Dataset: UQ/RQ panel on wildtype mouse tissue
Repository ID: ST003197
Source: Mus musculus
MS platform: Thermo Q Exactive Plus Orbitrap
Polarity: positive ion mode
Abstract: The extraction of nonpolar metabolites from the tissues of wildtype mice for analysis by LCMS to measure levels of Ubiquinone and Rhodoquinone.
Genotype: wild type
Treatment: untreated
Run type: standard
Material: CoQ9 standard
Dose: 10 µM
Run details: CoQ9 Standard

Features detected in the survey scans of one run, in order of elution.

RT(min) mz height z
8.24 646.8 1.4e4 -
8.24 697.7 1.2e4 -
8.24 662.7 1.1e4 -
8.24 829.6 8.6e3 -
8.24 839.7 1.3e4 -
8.24 971.7 8.1e3 -
8.24 959.7 7.3e3 -
8.24 828.6 7.6e3 -
8.25 668.6 2.8e4 -
8.25 638.6 2.3e4 -
8.25 619.4 1.7e4 -
8.25 613.6 1.5e4 -
8.25 840.7 1.1e4 -
8.25 815.6 8.9e3 -
8.25 637.4 7.1e3 -
8.25 646.8 1.4e4 -
8.25 698.8 1.2e4 -
8.25 774.6 1.1e4 -
8.25 662.7 1.0e4 -
8.25 816.6 9.6e3 -
8.25 948.3 2.3e4 1
8.25 857.7 1.8e4 -
8.25 657.5 1.4e4 -
8.25 611.4 1.1e4 -
8.25 700.5 8.9e3 -
8.25 964.7 8.6e3 -
8.25 771.6 8.6e3 -
8.25 807.6 7.8e3 -
8.25 667.6 7.5e3 -
8.26 730.6 1.3e4 -
8.26 846.6 9.9e3 -
8.26 763.6 8.8e3 -
8.26 696.6 2.3e4 -
8.26 638.6 2.1e4 -
8.26 744.6 9.6e3 -
8.26 661.5 1.2e4 -
8.26 847.6 9.3e3 -
8.26 900.7 7.9e3 -
8.26 772.6 7.4e3 -
8.27 645.5 1.1e4 -
8.27 610.7 1.1e4 -
8.27 691.5 1.1e4 -
8.27 668.6 3.0e4 -
8.27 604.5 2.2e4 -
8.27 931.2 1.3e4 -
8.27 714.7 1.1e4 -
8.27 803.6 8.0e3 -
8.27 684.4 7.5e3 -
8.27 628.5 2.3e4 -
8.27 656.5 8.5e3 -
8.27 782.7 8.2e3 -
8.27 639.6 9.1e3 -
8.27 700.5 9.1e3 -
8.27 667.6 8.5e3 -
8.28 771.6 9.2e3 -
8.28 684.4 8.9e3 -
8.28 833.6 7.7e3 -
8.28 794.6 7.4e3 -
8.28 862.6 7.3e3 -
8.28 613.6 1.3e4 -
8.28 764.6 9.3e3 -
8.28 840.7 9.0e3 -
8.28 731.5 8.8e3 -
8.28 750.8 7.8e3 -
8.28 784.6 7.4e3 -
8.28 614.8 1.6e4 -
8.28 787.6 1.6e4 -
8.28 610.6 1.6e4 -
8.28 857.6 1.5e4 -
8.28 773.6 1.4e4 -
8.28 682.8 1.2e4 -
8.28 759.6 1.1e4 1
8.28 845.6 1.1e4 -
8.28 817.6 8.9e3 -
8.28 743.4 7.7e3 -
8.29 930.2 1.9e4 -
8.29 657.5 1.2e4 -
8.29 730.6 1.1e4 -
8.29 843.7 1.1e4 -
8.29 969.7 8.1e3 -
8.29 854.6 7.2e3 -
8.29 641.6 7.1e3 -
8.29 613.6 1.4e4 -
8.29 656.5 1.2e4 -
8.29 965.7 1.1e4 -
8.29 781.6 9.5e3 -
8.29 829.6 9.4e3 -
8.29 946.7 9.2e3 -
8.29 777.6 9.1e3 -
8.29 745.6 8.7e3 -
8.29 948.7 8.0e3 -
8.29 805.6 7.9e3 -
8.29 820.6 7.1e3 -
8.30 668.6 2.9e4 -
8.30 696.7 2.1e4 1
8.30 610.6 1.5e4 -
8.30 951.3 1.2e4 1
8.30 641.6 7.4e3 -
8.31 801.6 1.7e4 -
8.31 771.6 1.0e4 -
8.31 830.6 1.0e4 -
8.31 877.7 8.1e3 -
8.31 730.6 1.2e4 -
8.31 814.6 1.2e4 -
8.31 659.5 9.7e3 -
8.31 743.4 8.0e3 -
8.31 600.5 1.3e4 -
8.31 763.5 7.8e3 -
8.31 716.7 1.2e4 -
8.31 656.5 8.3e3 -
8.32 815.6 9.1e3 -
8.32 606.4 8.7e3 -
8.32 857.7 1.6e4 -
8.32 899.7 1.5e4 -
8.32 714.7 1.4e4 -
8.32 825.6 1.2e4 -
8.32 698.8 9.9e3 -
8.32 970.7 9.2e3 -
8.32 847.6 8.7e3 -
8.32 731.5 8.7e3 -
8.32 782.7 8.5e3 -
8.32 611.4 7.6e3 -
8.32 774.6 1.4e4 -
8.32 682.8 9.9e3 -
8.32 800.6 9.9e3 -
8.32 667.6 8.9e3 -
8.32 714.5 7.6e3 -
8.33 638.6 2.1e4 -
8.33 696.6 1.9e4 1
8.33 700.6 8.4e3 -
8.33 772.6 8.3e3 -
8.33 687.6 7.0e3 -
8.33 857.6 1.4e4 -
8.33 930.7 1.1e4 -
8.33 817.5 7.5e3 1
8.34 631.5 1.2e4 -
8.34 829.6 9.6e3 -
8.34 803.6 9.3e3 -
8.34 943.7 1.7e4 -
8.34 682.8 1.0e4 -
8.34 965.7 1.0e4 -
8.34 948.7 1.0e4 -
8.34 849.6 9.1e3 -
8.34 817.6 8.9e3 1
8.34 632.8 8.7e3 -
8.34 850.7 8.2e3 -
8.34 667.6 7.2e3 -
8.34 601.5 1.1e4 -
8.34 643.5 7.8e3 -
8.34 668.6 3.0e4 -
8.34 646.7 1.3e4 -
8.34 967.7 1.2e4 -
8.34 962.7 9.9e3 -
8.34 771.6 8.8e3 -
8.34 822.6 8.3e3 -
8.35 610.6 1.6e4 -
8.35 758.6 8.2e3 -
8.35 621.4 3.0e4 -
8.35 696.6 2.3e4 -
8.35 638.6 2.1e4 1
8.35 633.5 1.5e4 -
8.35 698.8 1.3e4 -
8.35 661.5 1.2e4 -
8.35 649.4 2.7e4 -
8.35 657.5 1.4e4 -
8.35 757.5 1.2e4 -
8.35 611.4 1.1e4 -
8.35 975.8 9.2e3 -
8.35 744.6 9.0e3 -
8.35 690.5 8.9e3 -
8.35 854.6 7.0e3 -
8.36 730.6 1.2e4 -
8.36 646.8 1.2e4 -
8.36 694.5 8.8e3 -
8.36 667.6 7.9e3 -
8.36 617.5 1.2e4 -
8.36 782.7 9.9e3 -
8.36 700.5 8.2e3 -
8.36 614.8 2.2e4 -
8.36 672.5 1.9e4 -
8.36 662.7 1.3e4 -
8.36 636.5 7.4e3 -
8.36 970.7 7.2e3 -
8.37 684.4 9.0e3 -
8.37 667.6 7.1e3 -
8.37 659.5 1.2e4 -
8.37 851.6 9.9e3 -
8.37 846.6 9.7e3 -
8.37 870.7 2.9e4 1
8.37 696.6 2.2e4 1
8.37 899.7 1.8e4 -
8.37 839.7 1.7e4 1
8.37 945.7 1.7e4 -
8.37 857.7 1.6e4 -
8.37 632.6 1.6e4 -
8.37 646.8 1.6e4 -
8.37 698.8 1.5e4 -
8.37 657.5 1.5e4 -
8.37 950.7 1.4e4 -
8.37 773.6 1.4e4 -
8.37 662.7 1.4e4 -
8.37 787.6 1.4e4 -
8.37 969.7 1.3e4 -
8.37 954.7 1.2e4 -
8.37 631.6 1.2e4 -
8.37 961.7 1.1e4 1
8.37 833.4 1.1e4 -
8.37 833.6 1.0e4 -
8.37 782.7 1.0e4 -
8.37 845.6 1.0e4 -
8.37 682.8 9.5e3 -
8.37 734.8 9.3e3 -
8.37 843.7 9.2e3 -
8.37 812.6 9.0e3 -
8.37 850.7 8.9e3 -
8.37 743.5 7.9e3 -
8.37 836.6 7.1e3 -
8.37 610.6 1.7e4 -
8.37 643.5 7.7e3 -
8.37 771.6 7.1e3 -
8.38 730.6 1.1e4 1
8.38 820.6 7.9e3 -
8.38 668.6 2.7e4 -
8.38 719.5 8.0e3 -
8.38 975.8 7.5e3 -
8.39 696.6 2.2e4 -
8.39 614.8 1.8e4 -
8.39 613.6 1.7e4 -
8.39 698.8 1.0e4 -
8.39 643.5 9.2e3 -
8.39 604.6 1.5e4 -
8.39 815.6 8.8e3 -
8.40 656.5 8.9e3 -
8.40 628.5 2.3e4 -
8.40 604.6 1.5e4 -
8.40 667.6 7.5e3 -
8.40 743.5 7.3e3 -
8.40 682.8 8.3e3 -
8.41 681.5 3.1e4 1
8.41 668.6 2.7e4 -
8.41 638.6 2.4e4 -
8.41 646.8 1.6e4 -
8.41 645.5 1.2e4 -
8.41 698.7 1.1e4 -
8.41 830.6 9.8e3 -
8.41 765.5 9.3e3 -
8.41 877.7 9.0e3 -
8.41 662.7 8.6e3 -
8.41 787.6 1.3e4 -
8.41 611.3 9.9e3 -
8.41 900.7 9.3e3 -
8.41 641.6 9.0e3 -
8.41 959.7 8.8e3 -
8.41 848.6 8.1e3 -
8.41 791.6 1.0e4 -
8.42 656.5 8.8e3 -
8.42 714.7 1.2e4 -
8.42 774.6 1.1e4 -
8.42 731.5 1.0e4 -
8.42 829.6 1.0e4 -
8.42 700.5 9.1e3 -
8.42 611.5 8.8e3 -
8.42 667.6 8.6e3 -
8.42 818.6 7.5e3 -
8.42 969.7 1.0e4 -
8.42 816.6 7.5e3 -
8.42 824.6 7.2e3 -
8.42 773.5 1.3e4 -
8.42 783.6 1.1e4 -
8.42 618.6 7.4e3 -
8.43 941.7 2.2e4 -
8.43 613.6 1.4e4 -
8.43 730.6 1.2e4 -
8.43 697.6 1.1e4 -
8.43 639.6 9.4e3 -
8.43 971.7 9.3e3 -
8.43 849.6 8.5e3 -
8.43 829.6 8.1e3 -
8.43 684.4 7.5e3 -
8.43 964.7 7.0e3 -
8.43 817.5 7.0e3 -
8.43 767.5 1.2e4 -
8.43 700.5 1.1e4 -
8.43 637.4 8.6e3 -
8.43 638.6 1.9e4 -
8.44 771.6 1.0e4 -
8.44 657.5 9.3e3 -
8.44 643.5 8.6e3 -
8.44 826.6 7.2e3 -
8.44 696.6 2.0e4 -
8.44 614.8 1.4e4 -
8.44 682.8 9.3e3 -
8.44 745.6 8.7e3 -
8.44 614.8 1.3e4 -
8.44 798.6 7.2e3 -
8.45 698.8 1.1e4 -
8.45 833.6 8.3e3 -
8.45 828.6 7.4e3 -
8.45 641.6 8.8e3 -
8.45 657.5 8.3e3 -
8.45 773.6 1.5e4 -
8.45 817.5 1.1e4 -
8.45 847.6 8.5e3 -
8.45 667.6 7.7e3 -
8.45 834.7 7.0e3 -
8.46 668.6 2.7e4 -
8.46 638.6 2.0e4 1
8.46 771.6 8.7e3 -
8.46 628.5 2.7e4 -
8.46 611.6 8.6e3 -
8.46 661.5 1.6e4 1
8.46 730.6 1.2e4 -
8.46 843.7 8.4e3 1
8.46 656.5 8.3e3 -
8.47 696.7 2.4e4 -
8.47 613.6 1.4e4 -
8.47 888.7 1.1e4 -
8.47 771.6 9.2e3 -
8.47 794.6 8.3e3 -
8.47 798.6 8.2e3 -
8.47 831.6 7.4e3 -
8.47 962.7 7.3e3 -
8.47 682.8 1.0e4 -
8.47 706.5 9.7e3 -
8.47 698.8 1.1e4 -
8.47 643.5 7.6e3 -
8.48 744.6 1.0e4 -
8.48 777.6 9.6e3 -
8.48 847.6 9.0e3 -
8.48 695.5 7.5e3 -
8.48 797.6 9.1e3 -
8.48 833.6 7.8e3 -
8.48 772.6 7.5e3 -
8.48 668.6 2.7e4 -
8.48 641.6 8.0e3 -
8.48 789.9 8.1e3 -
8.49 684.4 8.1e3 -
8.49 934.9 7.5e3 -
8.49 646.7 1.3e4 -
8.49 697.7 1.1e4 -
8.49 659.5 1.1e4 -
8.49 833.6 7.9e3 1
8.49 638.6 2.0e4 -
8.49 657.5 1.2e4 -
8.49 700.6 7.2e3 -
8.49 614.8 1.7e4 -
8.49 610.6 1.6e4 1
8.49 698.8 1.3e4 -
8.49 682.8 1.2e4 -
8.49 859.7 1.1e4 1
8.49 829.6 1.1e4 -
8.49 662.7 1.1e4 -
8.49 611.3 1.0e4 -
8.49 757.6 9.8e3 -
8.49 782.7 8.8e3 -
8.50 857.7 1.4e4 -
8.50 714.7 1.2e4 -
8.50 801.6 1.7e4 -
8.50 835.6 1.4e4 1
8.50 843.7 1.0e4 -
8.50 840.7 9.8e3 -
8.50 643.5 7.4e3 -
8.50 703.5 7.0e3 -
8.50 774.6 1.4e4 -
8.50 902.7 1.4e4 -
8.50 610.6 1.4e4 1
8.50 964.7 7.8e3 -
8.50 828.6 7.5e3 -
8.50 862.6 7.8e3 -
8.51 815.6 9.6e3 -
8.51 744.6 9.8e3 -
8.51 975.8 8.4e3 -
8.52 662.7 8.0e3 -
8.52 682.8 9.4e3 -
8.52 970.7 8.2e3 -
8.52 948.3 7.6e3 -
8.52 956.7 7.2e3 -
8.52 604.5 2.3e4 -
8.52 700.5 9.1e3 -
8.52 611.3 8.4e3 -
8.52 850.7 7.9e3 -
8.53 696.6 2.1e4 -
8.53 657.5 1.3e4 -
8.53 610.6 1.2e4 -
8.53 829.6 1.0e4 -
8.53 771.6 9.5e3 -
8.53 765.5 8.2e3 -
8.53 641.6 8.0e3 -
8.53 812.6 7.6e3 -
8.53 628.5 2.3e4 -
8.53 803.6 8.5e3 -
8.53 817.5 7.9e3 -
8.53 638.6 2.1e4 1
8.53 688.5 2.0e4 -
8.53 661.5 1.3e4 -
8.53 703.5 7.8e3 -
8.53 684.4 7.7e3 -
8.53 668.6 2.6e4 -
8.53 753.5 1.3e4 -
8.53 730.6 1.2e4 -
